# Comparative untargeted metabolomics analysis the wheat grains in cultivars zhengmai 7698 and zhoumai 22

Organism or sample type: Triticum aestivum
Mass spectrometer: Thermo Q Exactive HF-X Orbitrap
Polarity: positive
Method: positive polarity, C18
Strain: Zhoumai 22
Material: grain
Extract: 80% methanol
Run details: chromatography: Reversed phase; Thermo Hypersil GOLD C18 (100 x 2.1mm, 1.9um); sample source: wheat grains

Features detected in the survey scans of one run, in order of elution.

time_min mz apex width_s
10.86 617.4748 1.1e7 5
10.86 643.4552 9.8e6 8
10.86 353.2427 8.1e6 5
10.86 537.5350 4.2e6 35
10.87 631.4689 2.6e7 8
10.87 1208.0020 1.2e7 8
10.87 684.4863 4.1e6 12
10.87 579.5331 4.0e6 15
10.87 693.4546 3.9e6 4
10.88 263.2368 5.6e6 12
10.89 792.5952 2.6e7 10
10.89 584.5011 2.5e7 9
10.89 909.7145 2.5e7 19
10.89 407.3129 1.6e7 5
10.89 647.1652 1.3e7 6
10.89 593.5145 9.1e6 12
10.89 317.2451 7.6e6 5
10.89 409.3286 6.9e6 5
10.89 435.3222 4.2e6 10
10.90 915.7035 1.2e7 21
10.90 947.4836 1.0e7 29
10.90 775.5317 9.4e6 9
10.90 752.6023 5.0e6 10
10.90 819.5366 3.8e6 9
10.91 451.3182 6.1e6 5
10.92 427.3567 2.1e7 5
10.92 933.7142 1.7e7 35
10.92 634.8757 7.7e6 34
10.92 882.5143 5.9e6 22
10.92 424.8965 4.9e6 37
10.92 830.5543 4.0e6 12
10.93 430.9136 2.2e7 38
10.93 1280.9551 1.1e7 11
10.93 485.3603 8.6e6 11
10.93 702.8630 8.0e6 31
10.93 776.5356 5.8e6 9
10.93 770.8502 5.4e6 33
10.93 501.3546 4.8e6 5
10.95 685.3785 5.9e6 8
10.95 685.5244 4.0e6 6
10.95 439.2025 3.9e6 8
10.96 647.4487 1.7e7 5
10.96 362.9258 1.6e7 41
10.96 708.5134 8.1e6 8
10.96 1275.9263 5.9e6 6
10.96 1015.4708 5.8e6 27
10.96 423.3249 4.4e6 5
10.96 1282.9751 4.0e6 9
10.96 950.7128 3.9e6 32
10.97 358.3076 1.7e7 5
10.97 495.2654 9.2e6 9
10.97 1125.7637 7.0e6 5
10.97 1055.7431 6.9e6 9
10.97 336.3256 6.6e6 6
10.97 320.2922 4.1e6 4
10.98 753.4223 2.1e7 8
10.98 551.3279 1.5e7 9
10.98 680.4799 9.4e6 9
10.98 298.3102 8.8e6 5
10.98 1342.9266 7.8e6 6
10.98 1325.8986 7.7e6 6
10.98 461.4347 5.4e6 11
10.98 149.7611 5.4e6 6
10.98 703.4532 4.1e6 6
10.99 359.2917 9.9e6 4
10.99 669.4691 7.9e6 20
10.99 776.5789 7.4e6 8
10.99 1281.9661 6.8e6 9
10.99 1402.9690 5.7e6 6
10.99 1305.9643 5.1e6 9
10.99 149.8725 4.9e6 6
11.00 670.4111 7.4e6 9
11.00 479.3122 5.9e6 4
11.01 732.5531 1.6e7 33
11.02 864.6523 1.3e7 11
11.03 810.5984 2.3e7 22
11.03 601.4796 1.6e7 12
11.03 449.3032 1.2e7 5
11.03 995.5910 7.7e6 6
11.03 949.7086 5.8e6 32
11.03 1109.7307 5.7e6 5
11.03 1309.8088 3.9e6 6
11.04 158.9640 2.2e7 39
11.04 294.9387 9.5e6 36
11.06 566.8882 9.6e6 35
11.06 104.3977 7.8e6 9
11.06 104.4000 6.1e6 8
11.06 947.6931 5.6e6 27
11.06 640.5481 5.0e6 8
11.06 104.5092 4.6e6 8
11.06 641.4398 4.0e6 12
11.07 647.3629 2.7e7 6
11.07 951.7246 1.0e7 27
11.07 625.3814 9.8e6 6
11.07 832.5822 6.0e6 26
11.07 478.2865 4.0e6 8
11.08 917.7192 2.6e7 31
11.08 645.4696 1.5e7 7
11.08 931.6989 1.2e7 27
11.08 707.4824 1.2e7 10
11.08 498.9010 1.1e7 37
11.08 1256.0023 1.0e7 7
11.08 349.3098 9.4e6 5
11.08 855.4989 6.9e6 24
11.08 586.5163 6.6e6 8
11.08 503.4433 6.4e6 6
11.08 877.4805 5.0e6 24
11.08 838.8378 3.8e6 32
11.09 578.5225 7.6e6 33
11.10 629.4750 9.1e6 12
11.12 776.2317 6.0e6 5
11.12 445.2708 5.3e6 16
11.13 797.5166 2.1e7 6
11.13 781.1872 2.1e7 5
11.13 577.5183 1.9e7 33
11.13 639.4451 9.9e6 4
11.13 696.5406 6.0e6 8
11.13 646.2571 5.7e6 8
11.13 836.5400 4.6e6 12
11.14 814.5608 4.0e6 10
11.14 753.5230 3.8e6 15
11.15 163.0130 1.4e7 57
11.15 346.3079 4.0e6 6
11.17 1063.7782 1.2e7 18
11.17 172.0943 9.4e6 59
11.17 435.3232 6.2e6 5
11.18 852.4730 9.4e6 13
11.18 373.2687 6.2e6 5
11.19 730.5375 1.8e7 17
11.19 702.3203 1.6e7 9
11.19 397.3826 8.5e6 9
11.19 752.5196 8.3e6 16
11.19 815.5264 5.6e6 6
11.19 590.1954 5.4e6 5
11.20 656.4953 1.1e7 13
11.20 920.4603 5.9e6 9
11.20 106.8404 4.0e6 6
11.21 631.4922 4.2e6 7
11.21 772.5841 2.1e7 18
11.21 298.3103 8.7e6 5
11.21 597.4870 6.6e6 23
11.21 1199.7719 6.2e6 6
11.21 320.2922 5.6e6 5
11.21 869.5350 5.6e6 8
11.21 928.7264 4.1e6 28
11.21 324.2895 4.0e6 11
11.22 655.4908 2.6e7 13
11.22 817.5209 1.9e7 8
11.22 722.5116 3.8e6 8
11.23 375.3255 1.5e7 5
11.23 794.5658 7.7e6 18
11.23 183.0628 6.7e6 51
11.23 457.2320 4.4e6 13
11.24 339.2893 7.7e6 12
11.24 215.1254 6.4e6 51
11.24 768.5531 5.5e6 18
11.24 335.2576 3.8e6 9
11.25 893.7113 1.7e7 18
11.25 911.7293 1.5e7 18
11.25 814.6309 1.4e7 20
11.25 796.5922 1.3e7 8
11.25 905.7565 1.0e7 30
11.25 818.5245 9.2e6 9
11.25 647.4850 8.7e6 10
11.25 932.7021 8.0e6 27
11.25 355.2513 7.5e6 5
11.25 927.7244 7.2e6 25
11.25 925.7089 6.9e6 13
11.25 851.7118 6.6e6 16
11.25 836.6132 5.0e6 18
11.25 953.7375 4.3e6 30
11.25 760.3006 3.8e6 8
11.26 601.5178 2.2e7 10
11.26 397.2298 1.5e7 5
11.26 465.2174 1.4e7 5
11.26 782.2834 7.7e6 6
11.26 441.2974 6.1e6 21
11.26 602.4832 5.6e6 8
11.26 812.5416 4.1e6 12
11.27 634.5399 2.5e7 7
11.27 756.5515 1.4e7 23
11.27 403.3265 1.0e7 5
11.27 1256.0017 7.6e6 6
11.27 907.6961 7.6e6 18
11.27 133.0024 6.9e6 52
11.27 387.2778 4.9e6 5
11.27 177.0546 4.0e6 11
11.27 371.3004 3.8e6 5
11.28 734.5686 2.6e7 11
11.28 912.7330 1.0e7 12
11.28 601.4227 6.1e6 9
11.28 965.7443 5.1e6 9
11.29 1086.8040 7.8e6 4
11.29 441.3336 6.4e6 5
11.29 706.6315 5.8e6 12
11.29 157.0835 4.5e6 47
11.30 589.5547 1.6e7 12
11.30 342.1156 9.6e6 102
11.30 1204.0554 6.0e6 7
11.30 669.5424 5.0e6 11
11.30 451.3179 4.8e6 5
11.33 116.9860 2.5e7 36
11.33 758.6731 5.9e6 12
11.33 603.5243 4.8e6 19
11.34 633.5076 6.1e6 5
11.34 689.4735 4.7e6 4
11.34 1397.0582 4.1e6 8
11.34 437.3388 4.1e6 10
11.35 425.3409 5.1e6 6
11.36 272.9442 7.8e6 13
11.36 341.3047 5.0e6 14
11.36 447.3230 4.5e6 6
11.36 1431.0640 4.2e6 5
11.36 340.9317 4.0e6 14
11.37 1159.3311 1.0e7 7
11.37 916.5243 8.1e6 9
11.38 797.5263 1.1e7 12
11.38 408.9187 3.9e6 12
11.39 781.0515 1.8e7 9
11.39 204.9570 6.0e6 15
11.39 1160.8383 5.6e6 8
11.39 766.5779 5.4e6 9
11.39 760.5108 4.6e6 11
11.40 184.0734 2.1e7 16
11.40 770.5572 7.3e6 9
11.40 826.5453 4.1e6 10
11.40 124.9998 3.9e6 15
11.42 390.7727 1.9e7 13
11.42 758.5036 9.8e6 6
11.42 119.0555 5.2e6 23
11.43 796.5234 2.2e7 12
11.43 769.5551 9.3e6 9
11.43 1160.3353 8.3e6 8
11.44 335.2429 5.4e6 13
11.45 817.5423 1.4e7 7
11.45 391.2739 1.0e7 14
11.45 111.0208 6.1e6 68
11.45 798.5270 4.3e6 12
11.46 910.5088 6.3e6 8
11.46 137.0659 6.0e6 25
11.47 288.9218 1.8e7 12
11.47 220.9346 1.5e7 10
11.47 381.2675 6.0e6 5
11.48 105.0400 7.6e6 29
11.48 418.8792 5.1e6 8
11.49 433.3072 1.1e7 5
11.49 411.3252 8.2e6 5
11.49 410.3173 4.6e6 5
11.50 191.1067 5.5e6 5
11.50 432.2997 5.0e6 6
11.51 842.5215 2.2e7 16
11.51 141.0310 1.2e7 108
11.51 491.2946 1.2e7 8
11.51 721.1844 6.2e6 6
11.52 350.8921 1.0e7 9
11.52 645.4701 5.4e6 8
11.52 480.8495 4.9e6 8
11.52 816.0253 3.9e6 10
11.53 409.3289 1.5e7 5
11.53 1156.3240 8.2e6 11
11.53 184.9735 7.9e6 17
11.53 314.9310 6.7e6 15
11.53 284.2946 5.9e6 7
11.53 768.5179 4.0e6 11
11.54 282.9050 1.6e7 17
11.54 647.4853 1.3e7 6
11.54 412.8628 6.1e6 15
11.54 471.2992 4.9e6 5
11.54 905.7575 4.8e6 12
11.54 647.5573 4.5e6 11
11.55 152.9470 6.3e6 21
11.55 816.5274 4.0e6 12
11.56 400.7578 6.2e6 13
11.56 681.5065 4.2e6 9
11.57 567.4288 1.7e7 5
11.57 697.6576 1.1e7 5
11.57 675.6762 7.7e6 4
11.57 502.3291 6.7e6 17
11.57 357.3153 3.8e6 4
11.58 778.5459 1.9e7 15
11.58 376.2981 1.9e7 7
11.58 321.3151 1.5e7 6
11.58 552.2519 1.2e7 6
11.58 812.6156 1.1e7 15
11.58 408.3146 6.7e6 6
11.58 1157.8300 5.4e6 11
11.58 438.3425 5.3e6 6
11.58 708.0222 4.9e6 10
11.58 406.3166 4.2e6 5
11.59 351.2206 2.5e7 17
11.59 615.5796 2.4e7 12
11.59 319.1944 1.9e7 17
11.59 116.9899 1.2e7 2
11.59 1157.3277 8.1e6 12
11.59 426.2867 6.0e6 11
11.59 454.3201 5.1e6 6
11.59 542.8210 4.4e6 12
11.60 874.4830 8.5e6 22
11.60 355.2519 4.9e6 19
11.60 427.3570 4.1e6 5
11.60 412.7770 4.0e6 19
11.62 116.9810 1.7e7 5
11.62 329.2419 9.7e6 15
11.62 327.2200 5.9e6 18
11.62 449.3388 5.4e6 5
11.62 633.4847 5.2e6 18
11.62 703.4821 4.4e6 11
11.63 778.4694 1.9e7 21
11.63 873.4800 1.7e7 23
11.63 485.3600 1.2e7 6
11.63 410.7617 5.8e6 17
11.63 117.0084 5.5e6 6
11.63 148.9950 4.4e6 9
11.63 346.2715 3.8e6 18
11.64 528.7197 1.9e7 17
11.64 397.7540 5.0e6 16
11.64 875.4877 4.2e6 22
11.64 658.6772 4.0e6 15
11.64 221.5611 4.3e6 7
11.65 149.0048 2.4e7 13
11.65 230.9664 2.2e7 22
11.65 167.0591 1.7e7 24
11.65 168.0307 1.4e7 23
11.65 359.2467 5.6e6 18
11.65 329.7437 4.7e6 13
11.66 637.4799 2.9e7 21
11.66 657.4853 2.2e7 14
11.66 149.0029 1.4e7 7
11.66 116.9794 9.2e6 9
11.66 604.7914 8.4e6 15
11.66 593.6986 7.9e6 17
11.66 779.5538 7.3e6 7
11.66 249.1010 4.5e6 18
11.66 218.9855 4.1e6 16
11.66 103.0091 3.9e6 5
11.67 394.9123 1.5e7 16
11.67 232.9643 6.8e6 19
11.67 411.7695 6.0e6 17
11.67 492.8436 4.6e6 14
11.67 163.0643 4.1e6 22
11.67 203.0593 3.9e6 19
11.67 757.0431 3.8e6 8
11.68 608.5012 9.1e6 11
11.68 248.9769 7.0e6 19
11.68 280.9746 6.4e6 18
11.68 636.8175 5.7e6 16
11.68 246.9289 4.4e6 19
11.69 738.5491 2.4e7 9
11.69 149.0225 1.3e7 6
11.69 419.7368 1.0e7 11
11.69 362.8859 7.3e6 15
11.69 425.7851 6.4e6 16
11.69 117.0094 5.9e6 11
11.69 264.9901 5.8e6 22
11.69 898.4836 5.0e6 16
11.69 263.9934 4.5e6 20
11.69 219.0541 3.9e6 20
11.70 246.9373 8.8e6 18
11.70 149.0009 8.5e6 3
11.70 149.0255 8.4e6 2
11.70 148.9782 7.9e6 15
11.70 378.7639 6.7e6 11
11.70 116.9783 6.7e6 2
11.70 377.9052 6.5e6 16
11.70 116.9624 6.4e6 12
11.70 217.0749 6.0e6 17
11.70 441.8806 5.9e6 12
11.70 181.0345 5.3e6 18
11.71 344.8756 2.3e7 16
11.71 431.7145 2.2e7 19
11.71 149.0174 2.1e7 7
11.71 149.0190 1.9e7 11
11.71 116.9897 1.5e7 2
11.71 473.6907 8.8e6 15
11.71 116.9961 6.4e6 4
11.71 800.5182 5.2e6 12
11.72 163.0278 1.6e7 23
11.72 653.4531 1.1e7 10
11.72 131.0017 9.0e6 19
11.72 451.3549 5.6e6 8
11.72 385.9072 5.5e6 12
11.72 538.8861 4.4e6 15
11.72 412.9207 3.8e6 15
11.73 232.9283 2.6e7 18
11.73 250.9368 2.6e7 18
11.73 153.0434 1.8e7 23
11.73 282.9629 1.6e7 18
11.73 353.2364 1.0e7 14
11.73 149.0444 7.7e6 15
11.73 204.9699 7.3e6 15
11.73 218.9491 6.3e6 22
11.73 106.9998 5.4e6 19
11.73 409.9314 5.0e6 16
11.73 226.9993 4.9e6 18
11.73 378.8954 3.9e6 13
11.73 218.9107 3.8e6 16
11.74 116.9809 1.8e7 8
11.74 491.7215 1.4e7 13
11.74 148.9975 1.0e7 4
11.74 897.4798 1.0e7 16
